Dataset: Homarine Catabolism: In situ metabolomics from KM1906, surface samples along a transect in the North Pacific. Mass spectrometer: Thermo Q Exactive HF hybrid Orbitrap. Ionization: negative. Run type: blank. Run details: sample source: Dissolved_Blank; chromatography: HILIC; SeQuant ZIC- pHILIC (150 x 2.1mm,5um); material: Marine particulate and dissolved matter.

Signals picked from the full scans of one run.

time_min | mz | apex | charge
16.91 | 133.059 | 5.2e4 | -
16.93 | 116.024 | 9.1e4 | -
16.93 | 61.036 | 7.8e4 | -
16.94 | 66.009 | 1.6e5 | -
16.94 | 138.030 | 5.1e4 | -
16.98 | 121.043 | 5.3e4 | -
16.99 | 212.132 | 1.2e5 | -
17.01 | 175.062 | 1.9e5 | -
17.01 | 186.078 | 1.8e5 | -
17.01 | 188.057 | 8.4e4 | -
17.01 | 228.089 | 7.4e4 | -
17.01 | 161.082 | 5.6e4 | -
17.01 | 95.975 | 5.6e4 | -
17.01 | 135.030 | 4.2e4 | -
17.02 | 280.903 | 9.2e4 | -
17.02 | 201.078 | 7.7e4 | -
17.02 | 133.040 | 7.4e4 | -
17.02 | 360.889 | 5.8e4 | -
17.02 | 215.082 | 5.0e4 | -
17.04 | 237.124 | 5.7e4 | -
17.05 | 183.102 | 5.5e4 | -
17.05 | 72.992 | 4.9e4 | -
17.07 | 117.018 | 6.9e4 | -
17.07 | 77.968 | 5.4e4 | -
17.12 | 235.121 | 5.9e4 | -
17.12 | 74.992 | 4.8e4 | -
17.12 | 275.936 | 4.5e4 | -
17.13 | 92.049 | 1.8e5 | -
17.13 | 143.071 | 6.3e4 | -
17.13 | 299.914 | 5.2e4 | -
17.13 | 110.024 | 4.9e4 | -
17.13 | 123.801 | 4.7e4 | -
17.13 | 118.941 | 3.9e4 | -
17.15 | 196.976 | 2.7e5 | -
17.15 | 69.008 | 8.9e4 | -
17.16 | 129.030 | 5.7e4 | -
17.16 | 359.881 | 4.4e4 | -
17.20 | 97.040 | 1.5e5 | -
17.20 | 310.902 | 8.8e4 | -
17.20 | 139.050 | 6.4e4 | -
17.20 | 61.970 | 6.0e4 | -
17.20 | 123.823 | 4.0e4 | -
17.21 | 135.055 | 9.3e4 | -
17.21 | 127.050 | 6.7e4 | -
17.21 | 190.073 | 6.6e4 | -
17.21 | 185.083 | 5.8e4 | -
17.21 | 99.044 | 5.2e4 | -
17.23 | 122.967 | 2.1e5 | -
17.24 | 72.008 | 5.0e4 | -
17.24 | 180.958 | 4.2e4 | -
17.24 | 158.016 | 4.2e4 | -
17.26 | 82.040 | 3.0e5 | -
17.26 | 175.062 | 2.7e5 | -
17.26 | 107.043 | 2.6e5 | -
17.26 | 95.024 | 2.6e5 | -
17.26 | 107.024 | 2.4e5 | -
17.26 | 66.009 | 2.4e5 | -
17.26 | 110.035 | 2.4e5 | -
17.26 | 111.055 | 2.3e5 | -
17.26 | 65.997 | 2.1e5 | -
17.26 | 133.051 | 2.1e5 | -
17.26 | 61.998 | 2.1e5 | -
17.26 | 108.019 | 1.8e5 | -
17.26 | 138.066 | 1.8e5 | -
17.26 | 149.046 | 1.7e5 | -
17.26 | 90.009 | 1.6e5 | -
17.26 | 111.019 | 1.6e5 | -
17.26 | 187.062 | 1.5e5 | -
17.26 | 173.083 | 1.4e5 | -
17.26 | 96.008 | 1.2e5 | -
17.26 | 161.046 | 1.1e5 | -
17.26 | 152.046 | 1.0e5 | -
17.26 | 138.030 | 8.7e4 | -
17.26 | 71.013 | 8.1e4 | -
17.26 | 160.062 | 7.8e4 | -
17.26 | 150.030 | 7.4e4 | -
17.26 | 193.073 | 7.3e4 | -
17.26 | 204.089 | 5.0e4 | -
17.27 | 157.011 | 6.7e4 | -
17.29 | 237.124 | 6.2e4 | -
17.32 | 134.972 | 1.3e5 | -
17.32 | 173.046 | 1.1e5 | -
17.32 | 164.082 | 6.6e4 | -
17.32 | 165.078 | 6.5e4 | -
17.32 | 396.866 | 4.1e4 | -
17.34 | 171.067 | 2.9e5 | -
17.34 | 157.051 | 2.4e5 | -
17.34 | 202.073 | 1.3e5 | -
17.34 | 146.072 | 1.3e5 | -
17.34 | 134.071 | 8.0e4 | -
17.34 | 74.992 | 5.9e4 | -
17.34 | 158.046 | 5.4e4 | -
17.35 | 78.966 | 6.7e4 | -
17.35 | 146.024 | 5.0e4 | -
17.38 | 114.019 | 1.1e5 | -
17.38 | 380.863 | 8.7e4 | -
17.38 | 414.876 | 6.5e4 | -
17.38 | 299.913 | 5.4e4 | -
17.38 | 225.089 | 5.0e4 | -
17.38 | 292.892 | 5.0e4 | -
17.40 | 61.036 | 8.7e4 | -
17.40 | 191.057 | 8.1e4 | -
17.40 | 84.019 | 7.2e4 | -
17.40 | 319.900 | 5.0e4 | -
17.40 | 72.008 | 4.9e4 | -
17.40 | 110.024 | 4.9e4 | -
17.42 | 155.946 | 7.5e4 | -
17.43 | 156.942 | 1.9e5 | -
17.43 | 212.240 | 1.2e5 | -
17.43 | 297.917 | 1.1e5 | -
17.43 | 235.953 | 9.1e4 | -
17.43 | 150.937 | 4.0e4 | -
17.45 | 61.001 | 2.5e5 | -
17.45 | 174.954 | 1.2e5 | -
17.45 | 94.029 | 9.5e4 | -
17.45 | 184.967 | 8.6e4 | -
17.45 | 171.102 | 4.9e4 | -
17.45 | 89.013 | 4.7e4 | -
17.46 | 122.967 | 2.1e5 | -
17.46 | 173.957 | 1.8e5 | -
17.46 | 133.059 | 6.9e4 | -
17.46 | 152.046 | 6.6e4 | -
17.46 | 183.067 | 6.1e4 | -
17.46 | 328.879 | 5.3e4 | -
17.49 | 360.889 | 6.8e4 | -
17.49 | 140.046 | 6.6e4 | -
17.49 | 112.039 | 4.9e4 | -
17.51 | 135.944 | 1.8e5 | -
17.51 | 234.932 | 9.9e4 | -
17.51 | 135.035 | 3.8e4 | -
17.51 | 123.800 | 3.6e4 | -
17.51 | 103.039 | 3.5e4 | -
17.53 | 194.939 | 2.4e5 | -
17.53 | 188.939 | 2.2e5 | -
17.53 | 262.908 | 8.8e4 | -
17.53 | 313.931 | 4.9e4 | -
17.53 | 114.933 | 4.6e4 | -
17.54 | 359.881 | 4.9e4 | -
17.56 | 119.061 | 6.9e4 | -
17.56 | 174.947 | 5.4e4 | -
17.57 | 228.932 | 2.3e5 | -
17.62 | 212.016 | 8.9e4 | -
17.62 | 294.904 | 8.9e4 | -
17.62 | 201.078 | 8.1e4 | -
17.62 | 61.036 | 7.2e4 | -
17.62 | 127.050 | 5.4e4 | -
17.62 | 78.966 | 5.1e4 | -
17.62 | 176.929 | 4.3e4 | -
17.64 | 232.924 | 2.6e5 | -
17.64 | 156.954 | 9.0e4 | -
17.64 | 155.946 | 7.5e4 | -
17.64 | 150.937 | 5.8e4 | -
17.65 | 173.046 | 7.7e4 | -
17.67 | 414.876 | 6.6e4 | -
17.67 | 77.968 | 5.1e4 | -
17.67 | 123.754 | 3.9e4 | -
17.67 | 215.082 | 3.7e4 | -
17.68 | 100.039 | 8.2e4 | -
17.68 | 113.060 | 6.0e4 | -
17.68 | 165.041 | 5.6e4 | -
17.68 | 63.961 | 5.3e4 | -
17.70 | 212.132 | 1.2e5 | -
17.70 | 283.630 | 6.1e4 | -
17.72 | 61.037 | 6.5e4 | -
17.72 | 146.097 | 5.7e4 | -
17.73 | 388.820 | 1.3e5 | -
17.73 | 456.821 | 1.2e5 | -
17.73 | 350.861 | 6.3e4 | -
17.75 | 358.851 | 6.9e4 | -
17.75 | 115.003 | 6.0e4 | -
17.76 | 294.849 | 7.4e4 | -
17.76 | 93.018 | 6.0e4 | -
17.76 | 146.055 | 4.1e4 | -
17.78 | 211.912 | 2.4e5 | -
17.78 | 342.866 | 1.8e5 | -
17.78 | 212.235 | 1.4e5 | -
17.78 | 200.986 | 1.1e5 | -
17.78 | 560.795 | 1.0e5 | -
17.78 | 588.700 | 8.8e4 | -
17.78 | 87.008 | 8.4e4 | -
17.78 | 442.826 | 6.2e4 | -
17.78 | 184.063 | 4.8e4 | -
17.79 | 378.844 | 2.5e5 | -
17.79 | 566.718 | 1.1e5 | -
17.79 | 270.926 | 1.1e5 | -
17.79 | 96.056 | 8.5e4 | -
17.79 | 498.821 | 8.1e4 | -
17.79 | 69.008 | 7.4e4 | -
17.79 | 84.019 | 6.2e4 | -
17.81 | 376.836 | 1.9e5 | -
17.81 | 536.844 | 9.2e4 | -
17.81 | 108.056 | 7.5e4 | -
17.81 | 215.083 | 6.7e4 | -
17.81 | 88.987 | 4.9e4 | -
17.82 | 227.057 | 1.9e5 | -
17.82 | 298.859 | 1.3e5 | -
17.82 | 257.865 | 1.2e5 | -
17.82 | 61.009 | 8.1e4 | -
17.82 | 135.035 | 7.8e4 | -
17.82 | 174.937 | 4.8e4 | -
17.84 | 268.857 | 1.6e5 | -
17.84 | 434.839 | 7.7e4 | -
17.84 | 99.044 | 6.0e4 | -
17.84 | 351.850 | 5.8e4 | -
17.85 | 420.843 | 2.7e5 | -
17.85 | 544.737 | 2.2e5 | -
17.85 | 279.847 | 1.2e5 | -
17.85 | 419.847 | 9.4e4 | -
17.87 | 276.848 | 8.9e4 | -
17.87 | 190.073 | 7.7e4 | -
17.87 | 358.850 | 7.4e4 | -
17.87 | 143.070 | 5.9e4 | -
17.89 | 322.848 | 1.8e5 | -
17.89 | 400.826 | 1.5e5 | -
17.89 | 239.896 | 9.5e4 | -
17.89 | 165.019 | 8.2e4 | -
17.89 | 174.946 | 7.6e4 | -
17.89 | 316.832 | 6.2e4 | -
17.89 | 77.968 | 5.0e4 | -
17.90 | 273.883 | 6.8e4 | -
17.90 | 252.915 | 6.1e4 | -
17.90 | 146.024 | 5.4e4 | -
17.92 | 191.093 | 6.8e4 | -
17.92 | 109.941 | 4.7e4 | -
17.93 | 137.940 | 1.4e5 | -
17.93 | 337.898 | 6.3e4 | -
17.95 | 95.975 | 9.5e4 | -
17.95 | 335.902 | 8.3e4 | -
17.96 | 414.876 | 1.0e5 | -
17.96 | 164.082 | 8.5e4 | -
17.96 | 244.976 | 5.6e4 | -
17.96 | 63.961 | 3.5e4 | -
17.98 | 100.039 | 7.1e4 | -
17.99 | 157.086 | 5.7e4 | -
17.99 | 89.013 | 5.4e4 | -
17.99 | 183.067 | 5.4e4 | -
17.99 | 113.060 | 4.1e4 | -
18.01 | 107.024 | 2.2e5 | -
18.01 | 149.046 | 1.6e5 | -
18.01 | 162.066 | 1.6e5 | -
18.01 | 202.073 | 1.1e5 | -
18.01 | 406.903 | 7.7e4 | -
18.01 | 87.019 | 7.1e4 | -
18.01 | 120.019 | 7.1e4 | -
18.01 | 191.057 | 7.0e4 | -
18.01 | 174.067 | 7.0e4 | -
18.01 | 256.236 | 6.4e4 | -
18.01 | 135.030 | 4.7e4 | -
18.01 | 205.073 | 4.4e4 | -
18.03 | 61.998 | 2.3e5 | -
18.03 | 119.024 | 1.2e5 | -
18.03 | 204.089 | 6.5e4 | -
18.03 | 210.079 | 6.2e4 | -
18.03 | 436.858 | 6.0e4 | -
18.03 | 110.024 | 5.6e4 | -
18.03 | 180.958 | 4.2e4 | -
18.04 | 99.044 | 6.5e4 | -
18.04 | 259.921 | 5.6e4 | -
18.07 | 297.918 | 6.0e4 | -
18.09 | 216.089 | 7.1e4 | -
18.12 | 298.914 | 1.8e5 | -
18.14 | 117.018 | 8.2e4 | -
18.14 | 233.924 | 7.9e4 | -
18.15 | 204.989 | 1.5e5 | -
18.15 | 458.840 | 6.4e4 | -
18.17 | 380.863 | 5.2e4 | -
18.17 | 196.935 | 4.3e4 | -
18.18 | 360.888 | 6.0e4 | -
18.18 | 146.024 | 5.5e4 | -
18.18 | 123.797 | 4.6e4 | -
18.20 | 212.240 | 1.3e5 | -
18.20 | 127.039 | 4.2e4 | -
18.21 | 86.024 | 3.0e5 | -
18.21 | 96.008 | 1.1e5 | -
18.21 | 204.913 | 8.1e4 | -
18.21 | 135.067 | 7.6e4 | -
18.21 | 237.124 | 7.0e4 | -
18.21 | 165.077 | 6.3e4 | -
18.21 | 159.030 | 4.5e4 | -
18.23 | 107.024 | 2.9e5 | -
18.23 | 65.997 | 2.6e5 | -
18.23 | 98.024 | 2.2e5 | -
18.23 | 157.051 | 2.1e5 | -
18.23 | 93.008 | 2.1e5 | -
18.23 | 138.066 | 2.0e5 | -
18.23 | 108.019 | 1.9e5 | -
18.23 | 137.035 | 1.7e5 | -
18.23 | 99.019 | 1.7e5 | -
18.23 | 111.019 | 1.7e5 | -
18.23 | 114.019 | 1.4e5 | -
18.23 | 84.019 | 1.4e5 | -
18.23 | 76.003 | 1.4e5 | -
18.23 | 152.046 | 1.3e5 | -
18.23 | 134.071 | 1.2e5 | -
18.23 | 116.024 | 1.1e5 | -
18.23 | 113.035 | 1.1e5 | -
18.23 | 146.072 | 1.0e5 | -
18.23 | 67.029 | 1.0e5 | -
18.23 | 161.046 | 9.7e4 | -
18.23 | 135.055 | 8.2e4 | -
18.23 | 98.035 | 7.9e4 | -
18.23 | 104.024 | 7.4e4 | -
18.23 | 151.050 | 5.4e4 | -
18.25 | 105.045 | 3.0e5 | -
18.25 | 150.066 | 3.0e5 | -
18.25 | 81.045 | 2.9e5 | -
18.25 | 110.035 | 2.8e5 | -
18.25 | 118.040 | 2.6e5 | -
18.25 | 82.040 | 2.6e5 | -
18.25 | 124.051 | 2.4e5 | -
18.25 | 121.040 | 2.3e5 | -
18.25 | 133.051 | 2.3e5 | -
18.25 | 159.067 | 2.2e5 | -
18.25 | 175.062 | 2.1e5 | -
18.25 | 90.009 | 1.9e5 | -
18.25 | 125.035 | 1.8e5 | -
18.25 | 186.078 | 1.8e5 | -
18.25 | 97.040 | 1.8e5 | -
18.25 | 69.008 | 1.7e5 | -
18.25 | 144.056 | 1.3e5 | -
18.25 | 216.089 | 1.2e5 | -
18.25 | 146.035 | 1.1e5 | -
18.25 | 173.046 | 1.1e5 | -
18.25 | 172.062 | 1.0e5 | -
18.25 | 139.050 | 9.4e4 | -
18.25 | 120.019 | 9.4e4 | -
18.25 | 201.078 | 8.6e4 | -
18.25 | 110.024 | 7.8e4 | -
18.25 | 193.073 | 7.8e4 | -
18.25 | 119.060 | 7.5e4 | -
18.25 | 191.057 | 7.4e4 | -
18.25 | 137.046 | 6.9e4 | -
18.25 | 151.062 | 6.7e4 | -
18.25 | 179.057 | 6.4e4 | -
18.25 | 283.630 | 6.2e4 | -
18.25 | 169.051 | 5.7e4 | -
18.25 | 388.820 | 5.3e4 | -
18.25 | 63.961 | 4.5e4 | -
18.26 | 171.067 | 2.8e5 | -
18.26 | 111.055 | 2.1e5 | -
18.26 | 162.067 | 1.9e5 | -
18.26 | 140.046 | 1.4e5 | -
18.26 | 164.046 | 1.2e5 | -
18.26 | 96.056 | 9.4e4 | -
18.26 | 184.062 | 8.6e4 | -
18.26 | 108.056 | 7.7e4 | -
18.26 | 160.062 | 7.6e4 | -
18.26 | 178.061 | 7.1e4 | -
18.28 | 113.060 | 6.8e4 | -
18.28 | 228.050 | 6.7e4 | -
18.28 | 183.102 | 4.9e4 | -
18.28 | 123.820 | 4.6e4 | -
18.28 | 61.969 | 4.6e4 | -
18.29 | 212.131 | 1.2e5 | -
18.29 | 138.030 | 1.1e5 | -
18.29 | 157.011 | 1.1e5 | -
18.29 | 127.050 | 9.4e4 | -
18.29 | 112.998 | 9.2e4 | -
18.29 | 72.992 | 6.7e4 | -
18.29 | 72.008 | 6.5e4 | -
18.29 | 420.855 | 5.8e4 | -
18.29 | 203.093 | 5.7e4 | -
18.29 | 140.977 | 5.6e4 | -
18.29 | 123.752 | 5.4e4 | -
18.29 | 112.039 | 4.7e4 | -
18.31 | 340.840 | 2.2e5 | -
18.31 | 142.040 | 5.7e4 | -
18.32 | 123.019 | 1.1e5 | -
18.32 | 133.059 | 8.8e4 | -
18.32 | 185.083 | 8.4e4 | -
18.32 | 234.921 | 7.1e4 | -
18.32 | 89.013 | 5.5e4 | -
18.32 | 147.030 | 4.8e4 | -
18.32 | 115.003 | 4.8e4 | -
18.34 | 96.969 | 2.0e5 | -
18.34 | 212.235 | 1.7e5 | -
18.34 | 362.822 | 1.2e5 | -
18.34 | 384.804 | 7.6e4 | -
18.34 | 337.898 | 6.9e4 | -
18.39 | 233.924 | 7.5e4 | -
18.39 | 174.962 | 6.5e4 | -
18.39 | 143.071 | 5.3e4 | -
18.39 | 113.023 | 4.4e4 | -
18.42 | 141.000 | 2.6e5 | -
18.43 | 63.961 | 4.7e4 | -
18.45 | 122.035 | 2.5e5 | -
18.46 | 184.063 | 9.7e4 | -
18.46 | 178.061 | 6.7e4 | -
18.46 | 216.921 | 6.0e4 | -
18.46 | 191.093 | 4.6e4 | -
18.48 | 183.102 | 5.1e4 | -
18.48 | 169.086 | 4.7e4 | -
18.50 | 117.091 | 5.8e4 | -
18.50 | 114.933 | 5.4e4 | -
18.51 | 201.078 | 5.7e4 | -
18.53 | 186.078 | 1.7e5 | -
18.53 | 90.009 | 1.5e5 | -
18.53 | 102.055 | 7.4e4 | -
18.53 | 165.077 | 6.8e4 | -
18.53 | 151.050 | 5.1e4 | -
